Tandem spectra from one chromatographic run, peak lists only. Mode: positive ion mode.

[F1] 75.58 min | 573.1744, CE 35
203.1980/31.9;
206.0970/13.6;
239.1743/9.4;
255.1637/21.8;
266.3017/10.9;
270.1016/7.4;
282.9991/10.7;
287.1052/100.0;
309.3732/9.3;
311.2086/13.9;
338.9380/10.5;
361.0895/7.1;
367.1180/15.8;
369.0674/16.0;
371.2828/14.5;
373.3066/10.0;
379.9205/9.6;
389.1030/7.7;
399.8612/7.5;
407.3712/20.0;
415.1791/12.0;
425.3284/7.2;
429.9526/19.1;
443.9788/8.2;
457.3204/9.4;
458.2620/8.5;
461.3729/19.1;
489.2311/12.2;
499.0814/18.3;
527.2450/6.9;
537.2068/28.4;
538.2299/8.5;
542.5983/7.1;
543.3837/8.3;
554.6539/33.4;
555.2947/51.8

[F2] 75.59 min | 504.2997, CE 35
163.0793/3.6;
191.2185/3.2;
207.1042/21.7;
218.9621/2.8;
234.9265/3.7;
251.1191/27.2;
263.1187/6.8;
279.0290/7.5;
295.0507/8.6;
306.8021/2.3;
338.3077/2.7;
338.9291/6.1;
350.7990/4.0;
397.1228/4.8;
426.8374/9.4;
467.5101/3.6;
468.1283/5.7;
468.9404/100.0;
486.2011/5.0

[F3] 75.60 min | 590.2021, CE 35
223.9004/16.9;
249.0742/31.0;
251.2646/32.6;
253.1546/15.8;
270.8851/24.5;
304.3063/16.1;
328.0447/12.7;
339.8766/47.0;
345.0048/18.1;
367.0719/12.8;
389.2776/15.4;
408.1129/16.7;
417.7759/17.2;
419.1423/15.6;
431.6597/29.2;
440.1655/25.2;
447.3315/28.7;
449.8455/22.4;
452.0363/21.4;
460.3078/18.0;
492.1099/12.8;
495.5125/24.8;
497.4644/13.6;
500.3917/19.3;
516.1484/25.5;
528.2571/40.0;
529.5534/45.8;
530.4149/34.0;
532.5363/61.6;
544.4486/18.5;
554.6537/13.6;
559.6262/15.9;
567.0245/21.5;
571.6884/100.0;
572.4734/29.1;
573.5727/15.8

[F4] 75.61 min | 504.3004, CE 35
146.9288/2.9;
191.1090/4.5;
207.0070/15.7;
219.0676/5.1;
251.0449/32.5;
263.0794/6.5;
278.8549/7.3;
294.8834/8.9;
339.0892/8.5;
350.8004/7.2;
378.7924/2.8;
394.7778/3.0;
396.9199/2.6;
426.6972/8.2;
468.0618/13.9;
468.9821/100.0

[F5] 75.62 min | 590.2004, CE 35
192.1164/30.5;
243.1895/25.7;
250.9872/33.7;
254.0426/20.7;
260.0796/27.4;
291.1566/36.0;
309.1628/25.6;
322.2955/22.5;
343.2060/22.5;
365.1917/39.0;
371.1505/28.3;
379.3840/20.8;
385.3125/30.2;
387.4411/38.9;
403.2715/25.4;
413.0695/21.5;
417.0433/41.7;
447.1290/92.0;
452.5123/28.8;
453.2929/22.9;
456.3362/21.2;
460.3687/41.8;
485.9315/29.9;
501.4052/47.5;
502.4252/20.8;
506.4865/32.2;
515.2025/82.1;
522.8947/48.8;
527.4174/62.9;
529.4649/69.7;
532.0364/22.1;
555.1292/30.4;
567.1429/22.2;
571.3834/100.0;
572.1491/59.8;
575.0526/25.4

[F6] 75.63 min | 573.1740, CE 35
203.1745/46.4;
204.1361/25.3;
208.9985/18.5;
251.0827/17.0;
267.0525/16.8;
283.2388/14.8;
286.9902/100.0;
287.7556/47.9;
295.1865/19.8;
297.3193/25.6;
309.3220/17.2;
320.2380/24.2;
326.9354/29.0;
339.2037/16.2;
359.1170/31.2;
363.3882/17.3;
375.2876/15.5;
381.3340/43.7;
385.1917/14.6;
398.2858/21.2;
407.1898/15.0;
425.0604/20.9;
430.3347/74.7;
431.2700/68.6;
441.3367/18.3;
443.1404/30.2;
469.4603/21.1;
485.4026/24.1;
491.9234/17.4;
498.2858/21.0;
500.9870/15.3;
506.4425/38.0;
514.3660/33.2;
555.3029/47.2;
556.3655/86.1;
558.1627/22.3

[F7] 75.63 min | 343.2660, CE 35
247.2888/2.2;
307.1888/4.3;
325.2852/100.0

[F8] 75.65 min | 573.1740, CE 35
203.0515/23.4;
203.8970/15.6;
239.1481/8.2;
255.0306/5.9;
273.0730/6.2;
275.0833/7.1;
286.9730/100.0;
288.0787/30.6;
311.2617/8.3;
312.2524/10.2;
333.1066/10.1;
351.3265/8.2;
353.0587/8.5;
359.3544/10.3;
371.1577/11.5;
372.2323/7.8;
375.2004/5.6;
381.0654/12.0;
391.3643/11.8;
407.4738/6.8;
409.1569/11.3;
425.7970/8.8;
429.9752/15.2;
431.2142/9.0;
432.2402/6.8;
489.2355/8.8;
490.1024/11.2;
493.8492/6.8;
499.2990/19.2;
512.4959/7.1;
529.4482/8.6;
539.2145/6.6;
543.2064/7.8;
544.1086/11.2;
555.3063/20.9;
556.2599/36.9

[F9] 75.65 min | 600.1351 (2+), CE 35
457.0397/100.0;
457.7137/2.0;
515.3659/4.4

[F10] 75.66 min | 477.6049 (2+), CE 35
171.0499/6.5;
211.1954/8.9;
249.2326/7.6;
262.4598/12.6;
271.1116/36.0;
272.1232/23.9;
273.0816/37.4;
275.0797/11.0;
285.6700/8.4;
291.8144/10.1;
308.4390/7.0;
315.1880/6.5;
328.9910/8.7;
335.3629/19.4;
336.2692/19.1;
345.1975/6.8;
361.2184/11.5;
376.2002/12.8;
377.1418/10.9;
389.2690/10.6;
393.2493/8.0;
403.0767/10.1;
405.1283/13.9;
415.4499/19.5;
417.3432/34.5;
419.4045/23.2;
420.1649/10.4;
433.5311/10.6;
441.8745/12.1;
446.0535/10.5;
448.4272/7.5;
456.5608/6.9;
459.1950/100.0;
460.3430/20.0;
463.0639/7.2;
669.0097/43.8

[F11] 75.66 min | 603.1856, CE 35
187.1290/8.9;
202.1866/13.0;
216.1555/5.0;
232.7880/6.6;
276.9546/4.9;
286.2299/60.9;
287.2939/17.1;
288.1503/10.8;
317.1269/31.9;
329.0381/5.9;
346.1780/21.2;
347.3412/12.9;
371.3938/5.5;
373.1508/13.1;
419.1771/6.3;
431.1804/24.2;
432.2694/14.0;
433.1855/12.4;
438.1362/8.5;
441.2728/7.7;
455.4243/7.9;
458.8257/100.0;
459.6627/68.8;
460.3141/22.1;
464.7180/5.9;
468.5143/6.0;
469.4086/8.8;
470.9606/5.5;
473.3926/18.9;
515.0860/6.5;
517.3087/10.7;
557.1016/6.0;
560.5230/5.2;
567.4973/10.4;
584.3530/26.1;
585.2913/35.9

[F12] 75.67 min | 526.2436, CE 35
195.0626/51.1;
197.1672/24.3;
207.1367/16.2;
229.1592/17.0;
289.2202/13.9;
308.3065/15.5;
310.1212/13.1;
317.1343/13.9;
352.2181/25.9;
354.6533/22.5;
365.1604/16.0;
369.9809/14.7;
382.2953/39.4;
383.7091/17.5;
386.4708/29.1;
395.2877/23.8;
404.1312/30.2;
420.4462/15.9;
434.4684/27.3;
438.1511/21.5;
438.9604/13.9;
441.2958/36.6;
452.2296/30.5;
455.1821/24.3;
466.4775/48.5;
468.2668/14.0;
469.1127/23.1;
471.8322/21.9;
481.7811/79.3;
482.7139/68.2;
483.3520/17.1;
485.2653/16.9;
494.2270/25.1;
502.6533/31.9;
507.9188/100.0;
509.2215/65.4

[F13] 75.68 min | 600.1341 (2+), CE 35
457.0378/100.0;
515.3637/3.6

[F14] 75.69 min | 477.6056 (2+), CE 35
154.9967/5.8;
253.0920/14.5;
271.0467/13.9;
272.0651/12.8;
273.1674/24.4;
286.2150/24.5;
287.2064/11.1;
329.0830/7.6;
334.2275/36.0;
335.3056/24.9;
336.4649/12.8;
344.9040/5.3;
354.8587/6.9;
361.1685/7.2;
364.2703/7.6;
373.3013/5.9;
375.2550/17.1;
387.4053/11.0;
389.1232/20.0;
391.2274/5.0;
396.2744/15.5;
401.3397/11.7;
403.1558/26.9;
415.2353/9.4;
417.2120/14.7;
419.6386/18.3;
431.3116/9.1;
435.8020/7.9;
441.2903/18.6;
445.8734/5.4;
455.4998/10.4;
456.5913/23.1;
459.2874/100.0;
460.2582/13.2;
462.9174/7.3;
668.9362/45.5

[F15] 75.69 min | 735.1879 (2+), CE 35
592.0334/100.0;
592.6933/2.3

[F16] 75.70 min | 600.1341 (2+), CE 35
457.2537/100.0

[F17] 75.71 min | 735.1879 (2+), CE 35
592.0649/100.0

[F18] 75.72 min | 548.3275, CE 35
163.0572/4.2;
177.0789/2.1;
191.0262/11.3;
207.1179/20.0;
219.0269/12.2;
234.9485/18.3;
250.9934/33.9;
263.1315/13.2;
278.8727/16.4;
287.2169/3.7;
294.9281/16.3;
306.9120/5.8;
321.0863/3.1;
322.3771/4.6;
323.0985/30.5;
324.9469/2.1;
338.8510/6.4;
350.3316/2.7;
350.9709/11.3;
368.9380/4.8;
383.0897/2.8;
394.7104/6.8;
404.8751/8.0;
412.8539/6.4;
422.9037/2.0;
440.9702/5.8;
470.9165/4.4;
512.7842/100.0;
523.1010/2.8

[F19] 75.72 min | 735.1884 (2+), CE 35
591.9938/100.0

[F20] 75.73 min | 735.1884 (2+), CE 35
592.0111/100.0

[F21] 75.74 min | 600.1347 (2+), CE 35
457.2489/100.0

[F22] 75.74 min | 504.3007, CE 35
147.0704/2.6;
163.0658/2.5;
190.8159/4.0;
192.0423/2.7;
207.0529/11.3;
208.1167/14.7;
218.8872/2.3;
219.9749/5.1;
235.0488/2.6;
250.9501/18.9;
251.9638/28.2;
263.0651/4.5;
264.0468/4.8;
278.8951/3.6;
279.7686/3.4;
295.0591/5.0;
295.9838/5.3;
301.1647/9.2;
307.9724/3.0;
338.8006/5.2;
339.7765/11.7;
350.8196/2.0;
351.8624/6.7;
369.9432/2.3;
395.3908/4.0;
398.1556/6.0;
426.3506/3.1;
427.6936/10.2;
469.3124/55.9;
470.0092/100.0;
487.3142/2.9

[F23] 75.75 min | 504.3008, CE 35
147.0366/2.4;
190.9828/2.2;
207.0163/6.6;
208.0613/11.6;
220.1442/2.5;
251.0349/14.9;
252.1106/22.3;
263.0240/2.0;
264.0266/3.0;
279.1045/4.1;
280.0707/3.3;
294.9715/2.8;
296.0200/6.2;
301.1182/10.0;
339.0889/4.3;
339.9390/7.2;
350.9055/2.3;
352.0432/5.0;
395.8665/3.5;
398.1843/2.4;
427.2428/3.8;
427.8450/7.3;
469.1082/20.0;
469.8639/100.0;
487.1778/2.2

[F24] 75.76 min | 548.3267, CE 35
162.9558/5.7;
191.1007/13.0;
207.0628/21.5;
219.1196/15.1;
234.1554/2.1;
234.8831/18.1;
251.0533/40.1;
263.0295/17.8;
278.9091/15.3;
287.1258/13.8;
294.8965/14.9;
306.9777/6.6;
320.9782/3.1;
322.9179/43.9;
338.7206/7.4;
350.2504/2.5;
351.0009/12.4;
368.8630/5.4;
382.8787/4.2;
394.8200/9.5;
404.9312/17.3;
412.2232/2.1;
412.9323/6.2;
441.0626/6.1;
469.9498/2.1;
470.8627/6.2;
511.2748/2.7;
511.9798/8.7;
512.9278/100.0;
522.2061/2.8;
523.2374/13.1;
530.2238/3.4

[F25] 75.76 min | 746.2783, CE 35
285.3460/27.8;
309.0776/21.4;
316.2447/18.4;
323.3420/22.1;
384.1037/25.7;
409.3256/29.8;
441.3923/32.8;
469.2086/20.2;
476.3126/23.7;
477.5093/30.0;
484.2753/39.7;
515.7239/22.9;
527.3312/48.4;
529.7235/19.5;
534.6892/23.9;
558.9643/36.9;
583.6811/50.5;
601.9854/45.1;
602.8344/100.0;
613.9947/17.6;
615.5319/20.2;
624.8099/20.4;
644.4795/24.2;
654.9668/31.6;
664.2808/23.8;
671.1277/40.1;
675.2426/22.1;
682.4078/48.5;
689.4213/33.5;
691.7177/19.8;
700.0710/18.8;
710.0952/22.2;
714.7715/45.3;
719.8135/24.7;
727.5123/47.0;
728.5424/77.1

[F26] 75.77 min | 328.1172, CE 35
126.0235/2.2;
126.9288/2.7;
128.9136/3.4;
141.0905/2.6;
197.1319/2.1;
213.1085/7.3;
215.0330/4.7;
227.2407/3.5;
228.2162/2.1;
249.1696/6.2;
268.0238/2.3;
269.1125/100.0;
281.2720/4.0;
286.1470/8.3;
291.1798/3.2;
307.2372/13.0;
309.2012/58.8;
310.1479/28.5;
315.7609/3.0;
316.3655/2.1;
324.3318/2.0

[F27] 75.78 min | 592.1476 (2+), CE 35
449.2297/100.0;
457.4922/7.5;
458.4899/11.3;
469.1943/2.0

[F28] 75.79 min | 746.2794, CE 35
329.2693/11.9;
398.1090/19.5;
407.1827/18.6;
415.3010/9.3;
427.4293/9.7;
441.3221/13.5;
449.0703/7.5;
459.3523/19.5;
493.1326/14.9;
515.6288/11.7;
517.0805/13.1;
532.8527/9.3;
534.9539/9.5;
554.1828/11.3;
569.4276/12.3;
571.5976/18.2;
584.1930/10.5;
593.6097/16.7;
602.6264/100.0;
611.3458/21.3;
612.2864/15.7;
646.0606/15.3;
657.2258/20.8;
658.8246/13.5;
664.6677/14.7;
669.1520/7.8;
670.9999/17.5;
693.4648/11.1;
700.2493/15.0;
701.3615/26.5;
704.9633/8.1;
711.5633/10.9;
727.7629/20.1;
728.5074/12.0;
737.2964/23.4;
746.2889/8.5

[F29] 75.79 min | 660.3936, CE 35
445.3876/22.7;
463.3516/89.2;
589.3666/2.5;
607.3257/100.0;
624.9562/3.7

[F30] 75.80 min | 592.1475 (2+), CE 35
287.2129/2.1;
449.2197/100.0;
457.9700/13.8;
458.8030/5.3;
469.1748/2.5

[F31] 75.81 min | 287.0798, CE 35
202.9557/100.0

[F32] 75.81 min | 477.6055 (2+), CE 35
202.0763/9.9;
236.3186/6.0;
237.9964/7.0;
271.1888/11.6;
281.7727/11.4;
283.2023/6.8;
286.1294/97.5;
287.1095/14.6;
293.0359/6.4;
307.0307/18.3;
335.1559/66.4;
335.7978/25.7;
359.7457/9.5;
371.7478/10.0;
375.4384/12.3;
376.5585/6.8;
377.4165/6.8;
380.9246/12.5;
384.0889/10.1;
389.1941/13.8;
393.4283/9.9;
394.1273/11.4;
416.5995/9.7;
417.3146/7.5;
419.2989/19.9;
426.2466/9.4;
432.2642/24.8;
442.4070/14.3;
446.3381/9.0;
457.9525/47.8;
459.2790/48.2;
460.3824/70.2;
461.2431/6.0;
463.1143/17.8;
668.9331/100.0;
669.9994/38.2

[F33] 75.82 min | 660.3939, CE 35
445.3768/21.7;
463.3214/98.8;
589.3494/2.4;
607.3429/100.0;
624.7891/2.5;
625.4434/3.3;
642.2988/3.3

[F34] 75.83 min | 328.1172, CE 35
127.0885/3.3;
129.0644/3.8;
130.9954/3.1;
143.1422/2.2;
169.0883/3.8;
203.1459/3.9;
213.2041/3.8;
215.0870/7.1;
227.2141/3.2;
249.1700/6.2;
253.1829/2.1;
269.0656/100.0;
281.2376/3.1;
282.1571/2.2;
286.2216/7.9;
287.0981/2.8;
291.3531/3.6;
292.2239/2.3;
299.1650/2.4;
300.3043/2.1;
306.9409/9.4;
309.1886/58.1;
310.2126/31.5;
311.1856/2.5;
315.8962/7.3

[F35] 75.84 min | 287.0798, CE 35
201.9429/2.2;
202.9835/100.0

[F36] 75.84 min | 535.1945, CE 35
162.9096/35.9;
177.0803/14.2;
179.9419/11.6;
239.2080/18.9;
253.3050/9.5;
263.2220/10.6;
269.1697/10.1;
287.2754/9.3;
323.0848/9.7;
325.0681/15.6;
329.1063/9.2;
341.2748/23.1;
343.1686/17.1;
353.2554/13.2;
373.1093/100.0;
389.6644/16.4;
392.3939/12.6;
395.4294/12.7;
401.1637/10.5;
403.1285/10.0;
421.5001/10.9;
427.3482/13.4;
433.5239/8.5;
435.2535/8.5;
447.4108/25.6;
461.0279/13.8;
475.3500/38.0;
476.1363/24.9;
477.1464/9.3;
489.2092/21.5;
491.1446/64.8;
492.1752/8.8;
500.2383/12.5;
516.3192/17.6;
517.2889/68.5;
520.1553/34.1

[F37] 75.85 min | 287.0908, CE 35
202.9732/100.0

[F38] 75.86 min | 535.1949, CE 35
163.0083/27.2;
176.9906/29.0;
178.8710/16.4;
195.2281/6.4;
247.9472/7.4;
253.0493/6.6;
279.2275/6.2;
307.1089/7.3;
333.3416/11.6;
343.2554/7.7;
351.0375/6.1;
363.1273/9.9;
373.1510/100.0;
378.9673/8.5;
387.2370/19.9;
392.3685/13.7;
403.4312/12.2;
421.2910/9.5;
435.2865/7.0;
447.3133/14.1;
461.1442/8.1;
474.1227/10.7;
475.4680/28.4;
476.1626/33.2;
477.3708/27.1;
489.0626/56.2;
490.5784/10.9;
491.2637/54.1;
492.1396/6.7;
499.2407/11.9;
505.3650/8.1;
517.2990/74.9;
518.2265/7.0;
520.0436/20.9;
521.0909/8.7;
526.1046/7.7

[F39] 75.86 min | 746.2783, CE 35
287.3350/29.2;
296.9702/28.3;
341.3514/48.3;
353.2818/25.4;
403.4443/49.7;
405.3016/26.6;
439.3719/23.5;
440.3845/31.3;
451.2068/27.1;
455.2506/28.4;
459.5245/30.3;
491.2602/50.4;
523.5251/39.2;
531.3826/60.3;
533.5711/88.7;
541.3122/42.6;
545.1782/28.9;
553.5292/28.4;
571.2127/30.2;
578.8229/28.1;
585.3615/40.3;
594.6183/67.7;
603.9608/75.3;
611.5323/24.1;
617.3753/23.1;
648.4064/27.7;
657.3956/31.4;
659.0244/25.3;
670.7476/24.4;
687.0726/64.5;
701.4329/34.4;
703.2809/31.3;
711.6939/25.7;
728.5883/100.0;
729.5584/98.9;
732.4196/29.2

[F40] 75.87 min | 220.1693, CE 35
104.9324/24.2;
121.9100/100.0

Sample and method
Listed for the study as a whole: Petroselinum crispum, blank sample
MS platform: LTQ-FT (Thermo Fisher Scientific)
Sample: cultivar: Paramount; tissue: shoot; organism: Petroselinum crispum; treatment: greenhouse grown
Dataset: LC-MS analysis of parsley
